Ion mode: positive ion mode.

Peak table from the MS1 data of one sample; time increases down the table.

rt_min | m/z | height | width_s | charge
12.29 | 178.998 | 6.1e0 | 3 | -
12.30 | 141.960 | 4.5e1 | 5 | -
12.30 | 184.989 | 3.0e1 | 4 | -
12.30 | 561.402 | 1.6e1 | 2 | -
12.31 | 371.287 | 3.4e1 | 4 | -
12.31 | 145.955 | 2.0e1 | 3 | -
12.32 | 117.964 | 1.0e1 | 3 | -
12.32 | 110.521 | 8.1e0 | 7 | -
12.32 | 130.013 | 7.1e0 | 5 | -
12.33 | 556.448 | 1.3e1 | 5 | -
12.33 | 101.069 | 7.1e0 | 4 | -
12.35 | 110.019 | 3.8e1 | 29 | -
12.35 | 579.315 | 1.9e1 | 6 | -
12.35 | 606.438 | 7.1e0 | 4 | -
12.36 | 111.522 | 3.9e1 | 52 | -
12.36 | 480.312 | 2.5e1 | 6 | -
12.36 | 328.263 | 6.1e0 | 3 | -
12.37 | 182.961 | 2.4e1 | 4 | -
12.37 | 256.925 | 7.8e0 | 4 | -
12.38 | 130.972 | 1.9e1 | 8 | -
12.38 | 137.969 | 1.3e1 | 9 | -
12.38 | 605.421 | 6.1e0 | 7 | -
12.39 | 112.516 | 2.1e1 | 5 | -
12.39 | 145.960 | 1.6e1 | 6 | -
12.39 | 340.357 | 1.0e1 | 4 | -
12.40 | 154.995 | 1.6e1 | 4 | -
12.40 | 185.989 | 7.1e0 | 3 | -
12.41 | 159.971 | 9.1e0 | 5 | -
12.41 | 507.270 | 5.1e0 | 5 | -
12.41 | 335.269 | 2.9e1 | 8 | -
12.41 | 241.885 | 2.4e1 | 5 | -
12.41 | 101.073 | 1.3e1 | 9 | -
12.41 | 144.990 | 1.0e1 | 3 | -
12.42 | 186.956 | 1.8e1 | 6 | -
12.42 | 481.312 | 1.2e1 | 6 | -
12.43 | 115.966 | 2.5e1 | 12 | -
12.43 | 154.965 | 1.1e1 | 3 | -
12.44 | 140.997 | 2.4e1 | 11 | -
12.44 | 600.472 | 1.3e1 | 6 | -
12.45 | 243.886 | 2.0e1 | 8 | -
